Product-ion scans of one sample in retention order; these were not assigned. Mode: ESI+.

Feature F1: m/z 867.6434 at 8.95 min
100.084 (6), 113.096 (5), 115.112 (13), 117.091 (18), 118.091 (5), 173.151 (27), 175.132 (5), 196.100 (5), 223.138 (5), 233.169 (7), 274.217 (5), 303.154 (5), 307.298 (5), 333.252 (5), 356.776 (5), 371.244 (8), 372.259 (5), 376.255 (5), 431.288 (5), 479.367 (5), 599.440 (5), 658.367 (5), 785.549 (7), 863.686 (11), 864.599 (7), 864.701 (6), 865.657 (8), 867.653 (100)

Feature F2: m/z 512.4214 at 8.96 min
99.043 (3), 101.059 (3), 105.068 (5), 109.100 (2), 119.084 (2), 129.052 (7), 130.054 (2), 133.101 (3), 147.115 (4), 157.103 (2), 175.110 (8), 176.110 (5), 183.136 (2), 193.122 (27), 194.122 (3), 211.133 (100), 212.135 (12)

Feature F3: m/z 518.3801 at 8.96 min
91.057 (12), 142.981 (15), 161.129 (13), 164.075 (11), 178.096 (12), 197.145 (23), 211.006 (12), 213.145 (14), 221.131 (11), 227.127 (9), 231.104 (11), 233.114 (100), 234.125 (23), 341.263 (12), 435.358 (15), 437.360 (14), 477.312 (12), 479.325 (11), 481.279 (12), 494.858 (11), 515.362 (26), 515.439 (12), 516.371 (10), 518.387 (96)

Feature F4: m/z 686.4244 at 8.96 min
132.097 (58), 147.115 (56), 165.131 (53), 181.118 (56), 193.159 (53), 214.154 (58), 227.174 (58), 234.176 (53), 235.205 (56), 243.110 (53), 243.175 (60), 253.156 (74), 257.183 (53), 300.229 (60), 327.258 (60), 348.763 (58), 384.147 (70), 397.308 (63), 397.372 (56), 403.240 (60), 440.206 (72), 644.362 (58), 665.471 (100), 666.457 (74), 677.020 (56), 683.488 (58), 684.544 (81), 684.585 (79)

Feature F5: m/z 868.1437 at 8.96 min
96.054 (5), 115.110 (16), 117.089 (32), 133.088 (7), 166.131 (6), 173.152 (25), 174.154 (9), 175.130 (13), 213.163 (5), 231.193 (6), 233.174 (11), 255.227 (6), 256.234 (7), 289.229 (6), 308.261 (6), 325.272 (8), 327.891 (6), 365.130 (9), 369.263 (11), 603.453 (5), 604.420 (6), 833.851 (5), 851.601 (6), 864.640 (5), 865.586 (10), 865.637 (5), 866.603 (6), 868.152 (100)

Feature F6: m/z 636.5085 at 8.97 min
105.069 (10), 115.111 (15), 121.100 (11), 141.113 (15), 172.101 (8), 175.145 (12), 189.165 (9), 190.113 (12), 213.164 (11), 215.147 (9), 255.213 (13), 283.264 (24), 284.274 (10), 286.046 (9), 323.282 (8), 335.229 (8), 353.317 (16), 395.365 (100), 396.369 (15), 413.374 (57), 414.380 (24), 431.381 (24), 583.468 (39), 584.477 (17), 620.534 (8), 633.446 (13), 634.436 (20), 634.521 (23)

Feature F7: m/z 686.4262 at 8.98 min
133.097 (77), 135.116 (64), 155.104 (62), 173.156 (77), 174.147 (64), 175.131 (90), 176.115 (56), 178.099 (64), 179.135 (62), 183.105 (69), 189.204 (67), 235.163 (67), 239.130 (74), 243.171 (64), 253.188 (69), 266.843 (69), 280.222 (72), 317.166 (62), 319.742 (62), 351.244 (74), 439.220 (69), 441.212 (87), 517.389 (77), 665.458 (72), 666.455 (100), 667.441 (82), 683.018 (64), 684.435 (72)

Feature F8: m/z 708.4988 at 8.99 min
128.982 (4), 155.102 (4), 159.119 (3), 161.094 (6), 191.137 (3), 204.157 (3), 224.145 (4), 227.201 (5), 283.255 (4), 292.304 (3), 305.228 (3), 327.075 (6), 365.135 (100), 366.136 (24), 383.141 (11), 384.141 (4), 416.310 (4), 439.204 (18), 440.209 (6), 495.263 (6), 496.266 (8), 655.554 (3), 660.357 (4), 663.451 (20), 664.450 (13), 692.628 (3), 705.498 (5), 708.508 (16)

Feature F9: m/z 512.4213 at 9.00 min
95.065 (4), 95.084 (4), 99.045 (7), 100.046 (10), 101.065 (4), 105.069 (11), 113.058 (6), 115.058 (4), 117.073 (4), 118.074 (4), 127.075 (4), 129.053 (4), 133.101 (16), 151.106 (4), 169.195 (4), 175.115 (6), 176.115 (4), 193.122 (42), 194.124 (13), 211.132 (100), 212.133 (10), 213.150 (9), 239.163 (4), 250.138 (4), 266.869 (7), 273.789 (4), 283.175 (4), 502.860 (5)

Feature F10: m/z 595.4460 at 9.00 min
97.103 (13), 108.091 (10), 117.095 (11), 125.094 (10), 153.087 (18), 173.153 (15), 175.133 (17), 183.099 (17), 185.089 (10), 185.129 (11), 188.125 (15), 255.158 (11), 256.160 (10), 261.184 (10), 277.181 (17), 279.197 (16), 283.262 (10), 295.191 (32), 296.190 (15), 313.194 (24), 314.204 (11), 323.228 (12), 409.349 (14), 479.399 (11), 576.529 (13), 593.434 (25), 593.920 (10), 595.453 (100)

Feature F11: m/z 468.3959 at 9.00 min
95.088 (7), 103.076 (7), 105.072 (7), 107.082 (10), 118.074 (7), 121.064 (8), 133.105 (9), 135.113 (12), 139.072 (9), 147.113 (10), 155.104 (7), 159.111 (9), 160.121 (8), 169.118 (7), 175.013 (10), 177.128 (29), 178.127 (8), 195.137 (100), 196.140 (26), 197.136 (7), 242.289 (8), 257.243 (8), 267.136 (7), 328.140 (9), 344.262 (8), 365.116 (7), 395.108 (8), 451.363 (13)

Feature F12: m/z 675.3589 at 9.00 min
105.037 (5), 111.042 (5), 149.056 (6), 165.090 (5), 183.216 (7), 219.105 (6), 266.103 (5), 279.183 (6), 283.260 (29), 284.266 (13), 302.210 (5), 319.185 (8), 327.078 (10), 337.103 (36), 365.135 (100), 366.136 (29), 383.134 (10), 393.217 (5), 439.208 (16), 495.263 (6), 555.427 (11), 556.434 (6), 633.475 (6), 656.995 (6), 663.454 (31), 672.494 (19), 673.416 (7), 673.467 (21)

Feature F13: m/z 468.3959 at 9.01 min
91.057 (5), 94.044 (5), 100.048 (5), 109.073 (5), 111.079 (8), 121.059 (5), 135.118 (5), 136.081 (6), 144.095 (5), 147.113 (5), 149.129 (6), 159.116 (11), 169.128 (5), 175.013 (10), 177.126 (50), 178.128 (9), 178.970 (6), 195.136 (100), 196.137 (19), 221.137 (5), 240.183 (6), 261.181 (6), 267.266 (5), 296.918 (5), 321.215 (5), 351.307 (5), 451.377 (15), 452.092 (5)

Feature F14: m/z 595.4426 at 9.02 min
107.084 (12), 139.071 (8), 150.975 (8), 179.106 (7), 184.105 (7), 209.159 (8), 212.803 (10), 214.151 (8), 215.159 (7), 229.156 (9), 255.157 (12), 277.183 (12), 279.201 (13), 293.179 (9), 295.191 (42), 309.197 (7), 320.200 (8), 326.295 (7), 327.765 (7), 337.096 (10), 409.349 (13), 521.437 (8), 578.449 (8), 592.425 (7), 592.468 (16), 593.500 (8), 593.928 (13), 595.451 (100)

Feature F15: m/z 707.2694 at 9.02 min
111.079 (3), 116.082 (3), 181.123 (3), 204.154 (3), 269.729 (3), 293.168 (3), 309.276 (4), 327.076 (3), 365.135 (100), 366.136 (21), 367.146 (4), 383.138 (4), 384.139 (4), 409.205 (3), 419.240 (3), 421.249 (3), 439.201 (12), 495.266 (7), 496.270 (4), 573.447 (3), 596.877 (3), 663.449 (8), 664.455 (9), 689.514 (4), 703.506 (4), 704.500 (4), 704.638 (3), 705.496 (7)

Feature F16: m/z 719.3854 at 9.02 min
106.042 (10), 121.058 (10), 123.044 (10), 183.068 (12), 233.185 (10), 265.105 (11), 283.261 (25), 291.156 (14), 298.341 (10), 301.712 (9), 327.265 (11), 343.083 (10), 381.110 (12), 421.282 (10), 437.361 (10), 485.316 (10), 505.860 (10), 582.308 (9), 599.445 (21), 600.451 (20), 601.443 (14), 618.447 (11), 705.538 (10), 715.511 (12), 716.514 (15), 716.626 (11), 717.491 (36), 719.396 (100)

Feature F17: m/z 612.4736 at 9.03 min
111.076 (12), 125.096 (16), 149.094 (15), 167.105 (17), 173.150 (13), 184.122 (12), 195.099 (13), 195.140 (10), 199.095 (14), 204.157 (10), 210.123 (11), 215.141 (11), 229.174 (11), 244.169 (13), 293.173 (39), 294.178 (13), 309.278 (32), 311.180 (39), 411.355 (13), 415.339 (11), 473.303 (11), 575.444 (12), 577.447 (100), 578.450 (40), 595.453 (28), 596.457 (24), 609.468 (13), 609.529 (13)

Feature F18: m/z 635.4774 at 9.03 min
117.088 (10), 147.116 (10), 173.154 (20), 175.121 (11), 203.172 (10), 239.155 (11), 243.110 (9), 269.719 (21), 283.264 (22), 289.175 (9), 325.201 (9), 327.301 (10), 377.225 (16), 395.367 (15), 411.356 (16), 472.866 (10), 499.157 (11), 530.922 (13), 550.458 (11), 574.443 (9), 584.479 (9), 626.970 (18), 627.480 (11), 631.507 (10), 632.466 (21), 633.454 (47), 633.569 (11), 635.487 (100)

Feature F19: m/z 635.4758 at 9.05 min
165.126 (4), 173.154 (6), 211.093 (5), 214.157 (5), 231.194 (9), 232.196 (3), 233.170 (3), 283.264 (9), 293.165 (4), 319.756 (3), 395.367 (6), 413.981 (4), 451.348 (4), 603.457 (5), 617.448 (7), 617.492 (3), 626.974 (9), 627.474 (9), 627.983 (4), 629.950 (4), 631.987 (4), 632.463 (4), 632.577 (6), 633.425 (7), 633.472 (15), 633.544 (6), 633.581 (7), 635.485 (100)

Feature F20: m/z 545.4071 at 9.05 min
109.098 (5), 110.074 (5), 124.047 (7), 130.152 (6), 135.003 (6), 157.102 (6), 187.112 (5), 203.172 (5), 215.121 (6), 216.131 (5), 221.170 (5), 223.164 (5), 261.148 (9), 279.231 (8), 337.103 (6), 341.281 (6), 349.238 (5), 406.948 (5), 416.789 (6), 431.281 (5), 446.370 (6), 496.828 (6), 543.383 (11), 543.431 (4), 545.415 (100)

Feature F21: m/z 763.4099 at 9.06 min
110.069 (33), 141.114 (30), 157.102 (29), 171.119 (32), 195.146 (29), 199.107 (29), 239.079 (35), 255.230 (29), 283.109 (49), 283.263 (52), 309.273 (30), 338.105 (32), 353.173 (29), 361.179 (33), 364.224 (29), 365.125 (29), 396.362 (30), 473.393 (33), 503.288 (35), 643.472 (100), 644.472 (34), 663.490 (43), 675.391 (29), 733.508 (29), 747.531 (38), 759.545 (35), 760.561 (80), 761.527 (35)

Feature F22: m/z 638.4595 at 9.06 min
101.061 (7), 115.111 (16), 173.156 (8), 176.137 (10), 231.191 (13), 233.174 (10), 270.215 (7), 289.236 (7), 301.212 (9), 337.103 (8), 385.188 (7), 385.232 (10), 427.306 (7), 535.831 (7), 602.495 (11), 605.470 (11), 617.459 (11), 623.500 (7), 626.978 (7), 627.474 (19), 627.972 (14), 629.455 (20), 629.947 (9), 630.463 (9), 635.487 (100), 635.990 (77), 636.075 (7), 636.492 (43)

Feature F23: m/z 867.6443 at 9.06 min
115.111 (26), 116.114 (7), 117.093 (12), 118.094 (9), 145.126 (6), 155.105 (6), 157.125 (5), 173.154 (40), 175.129 (8), 175.161 (5), 177.095 (5), 207.142 (5), 231.195 (11), 233.173 (13), 249.151 (5), 255.228 (10), 291.214 (7), 309.274 (6), 371.236 (8), 389.288 (6), 675.456 (6), 863.617 (5), 864.630 (5), 864.722 (8), 865.419 (5), 865.607 (8), 865.756 (6), 867.655 (100)

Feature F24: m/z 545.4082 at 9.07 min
109.102 (3), 111.104 (3), 118.071 (3), 151.075 (3), 155.003 (3), 182.088 (2), 201.160 (4), 233.079 (3), 255.258 (3), 261.143 (6), 267.204 (3), 268.160 (3), 276.173 (2), 283.261 (2), 284.258 (3), 313.227 (3), 337.101 (3), 337.297 (3), 338.102 (3), 376.332 (3), 525.405 (2), 542.456 (2), 542.548 (2), 542.798 (3), 543.381 (5), 543.470 (3), 545.416 (100)

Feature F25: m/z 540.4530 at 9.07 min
96.050 (7), 97.064 (8), 101.061 (9), 109.065 (18), 115.049 (7), 116.079 (9), 119.048 (8), 119.084 (14), 121.101 (8), 139.072 (13), 145.100 (25), 151.074 (100), 152.077 (15), 163.110 (26), 179.142 (12), 181.120 (36), 203.142 (10), 221.153 (75), 222.155 (11), 239.163 (46), 240.167 (19), 252.129 (8), 269.255 (8), 337.107 (15), 522.427 (9), 537.231 (8), 537.449 (10), 538.444 (8)

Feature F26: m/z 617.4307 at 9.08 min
98.983 (6), 117.093 (16), 147.117 (4), 154.054 (5), 193.154 (6), 233.171 (9), 255.197 (5), 257.149 (8), 269.730 (5), 305.145 (5), 309.277 (9), 310.284 (6), 321.208 (9), 333.166 (7), 371.239 (6), 407.353 (5), 461.274 (6), 527.395 (6), 561.423 (5), 579.601 (5), 581.437 (5), 609.431 (5), 612.445 (5), 614.488 (6), 615.414 (9), 615.455 (7), 615.749 (5), 617.437 (100)

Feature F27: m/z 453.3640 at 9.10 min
95.084 (34), 105.069 (44), 113.096 (15), 125.130 (23), 137.011 (16), 137.132 (18), 147.115 (41), 175.012 (22), 177.161 (17), 179.179 (18), 189.162 (21), 191.185 (48), 192.180 (29), 193.194 (24), 201.164 (22), 203.178 (98), 205.107 (16), 205.194 (19), 241.198 (15), 243.207 (18), 261.186 (25), 263.193 (24), 273.184 (22), 303.229 (18), 393.352 (100), 394.355 (21), 395.351 (16), 403.335 (15)

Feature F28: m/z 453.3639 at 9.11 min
95.086 (38), 109.103 (34), 123.118 (35), 133.100 (23), 137.132 (36), 141.114 (15), 147.114 (23), 175.014 (22), 175.150 (17), 179.178 (38), 191.179 (71), 201.166 (24), 203.178 (79), 204.182 (22), 213.163 (34), 215.178 (24), 243.213 (38), 255.211 (19), 261.187 (17), 263.197 (31), 273.185 (16), 274.184 (16), 303.232 (16), 329.251 (23), 393.347 (100), 394.358 (41), 407.343 (19), 421.333 (18)

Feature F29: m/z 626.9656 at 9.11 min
115.111 (33), 117.091 (40), 173.153 (100), 214.155 (36), 231.195 (64), 233.175 (37), 243.176 (40), 269.718 (31), 270.217 (22), 270.715 (17), 301.213 (40), 301.726 (21), 307.246 (18), 309.268 (20), 327.766 (36), 328.258 (22), 330.228 (20), 405.313 (17), 411.360 (35), 412.367 (26), 427.306 (21), 504.368 (23), 592.451 (19), 610.521 (19), 624.512 (25), 624.802 (22), 625.124 (23), 625.460 (32)

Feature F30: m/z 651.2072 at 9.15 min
115.111 (4), 121.017 (4), 121.102 (4), 142.117 (4), 199.146 (5), 337.105 (100), 337.224 (4), 337.264 (4), 338.107 (36), 339.114 (9), 345.189 (4), 365.158 (4), 369.201 (4), 377.250 (5), 391.296 (4), 395.375 (5), 397.194 (6), 549.438 (4), 617.473 (6), 647.426 (5), 647.481 (7), 648.429 (11), 648.523 (6), 648.596 (5), 648.937 (5), 649.393 (4), 649.448 (7), 649.511 (7)

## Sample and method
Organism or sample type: Homo sapiens
Acquired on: maXis
Material: skin swab
Study: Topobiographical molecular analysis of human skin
